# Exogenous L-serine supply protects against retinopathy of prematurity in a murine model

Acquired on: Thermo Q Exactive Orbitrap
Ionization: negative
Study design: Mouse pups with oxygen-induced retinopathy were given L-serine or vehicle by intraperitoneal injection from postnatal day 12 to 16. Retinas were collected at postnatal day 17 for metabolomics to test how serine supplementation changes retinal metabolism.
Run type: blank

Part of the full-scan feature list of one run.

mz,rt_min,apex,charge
119.039,26.99,9.9e3,-
93.008,26.99,5.4e3,-
76.981,27.01,1.0e4,-
78.394,27.01,7.0e3,-
88.500,27.04,7.0e3,-
246.957,27.04,5.4e3,-
149.045,27.06,9.4e3,-
214.913,27.06,7.0e3,-
84.790,27.06,5.6e3,-
170.081,27.08,5.6e3,-
172.915,27.13,3.0e4,-
136.935,27.13,1.8e4,-
76.957,27.13,1.0e4,-
154.911,27.15,1.3e4,-
118.992,27.15,9.5e3,-
161.045,27.20,5.9e3,-
154.980,27.22,1.3e4,-
119.039,27.22,9.8e3,-
179.982,27.22,5.6e3,-
147.028,27.29,7.4e3,-
84.790,27.29,6.4e3,-
121.020,27.31,6.6e3,-
214.072,27.33,6.3e3,-
88.500,27.33,5.8e3,-
120.019,27.36,2.7e4,-
78.394,27.36,7.6e3,-
161.045,27.36,6.7e3,-
95.024,27.40,1.0e4,-
149.045,27.40,9.9e3,-
122.034,27.42,2.9e4,-
161.045,27.42,9.4e3,-
136.935,27.45,2.0e4,-
176.928,27.47,2.1e4,-
172.915,27.49,3.3e4,-
198.077,27.56,5.4e3,-
134.058,27.58,5.4e3,-
176.928,27.61,2.1e4,-
328.878,27.68,6.6e3,-
172.916,27.70,3.3e4,-
118.992,27.70,9.1e3,-
69.926,27.70,5.6e3,-
161.045,27.74,8.7e3,-
154.981,27.77,1.3e4,-
94.996,27.79,3.1e4,-
84.789,27.79,7.2e3,-
176.950,27.79,5.5e3,-
84.019,27.79,5.4e3,-
136.935,27.81,2.2e4,-
147.028,27.90,6.9e3,-
175.042,27.97,5.6e3,-
173.960,28.00,9.4e3,-
84.790,28.00,5.9e3,-
222.062,28.00,5.9e3,-
108.019,28.04,1.6e4,-
90.008,28.04,1.5e4,-
149.045,28.04,1.2e4,-
161.045,28.04,8.8e3,-
172.997,28.06,2.4e4,-
94.996,28.09,3.3e4,-
154.980,28.11,1.3e4,-
78.394,28.11,7.3e3,-
133.050,28.18,1.4e4,-
84.789,28.18,6.4e3,-
188.056,28.18,5.9e3,-
69.925,28.18,5.9e3,-
88.499,28.20,6.5e3,-
135.055,28.20,5.4e3,-
175.960,28.23,5.7e3,-
94.996,28.25,3.1e4,-
149.045,28.29,1.0e4,-
123.019,28.29,6.5e3,-
120.019,28.32,3.2e4,-
78.394,28.32,6.4e3,-
176.928,28.34,2.5e4,-
161.045,28.39,8.5e3,-
222.060,28.39,6.6e3,-
121.020,28.39,5.8e3,-
172.997,28.43,2.2e4,-
78.394,28.43,7.2e3,-
154.980,28.45,1.2e4,-
136.935,28.57,2.0e4,-
131.035,28.64,2.2e4,-
175.061,28.64,1.5e4,-
136.935,28.66,2.0e4,-
149.045,28.66,9.7e3,-
220.145,28.73,6.3e3,-
198.077,28.77,6.0e3,-
151.050,28.77,5.6e3,-
78.394,28.80,5.6e3,-
94.962,28.84,2.9e4,-
172.998,28.84,2.5e4,-
258.920,28.84,6.4e3,-
147.029,28.84,5.4e3,-
129.091,28.89,5.5e3,-
136.935,28.91,1.9e4,-
88.500,28.93,5.5e3,-
118.003,28.98,5.5e3,-
94.996,29.00,3.5e4,-
172.914,29.05,1.7e4,-
149.045,29.05,1.2e4,-
201.077,29.05,7.1e3,-
84.788,29.05,6.9e3,-
161.045,29.07,1.1e4,-
172.915,29.09,3.4e4,-
136.935,29.09,2.1e4,-
119.039,29.11,8.9e3,-
216.920,29.23,1.4e4,-
175.061,29.25,1.2e4,-
205.866,29.28,5.6e3,-
198.997,29.30,5.9e3,-
161.045,29.32,5.4e3,-
172.997,29.34,2.6e4,-
154.981,29.34,1.4e4,-
76.981,29.34,1.1e4,-
119.039,29.34,9.5e3,-
149.045,29.46,1.2e4,-
78.394,29.53,7.5e3,-
326.909,29.53,5.9e3,-
175.061,29.55,1.2e4,-
136.935,29.64,2.2e4,-
94.996,29.73,3.5e4,-
136.935,29.80,2.3e4,-
161.045,29.87,7.8e3,-
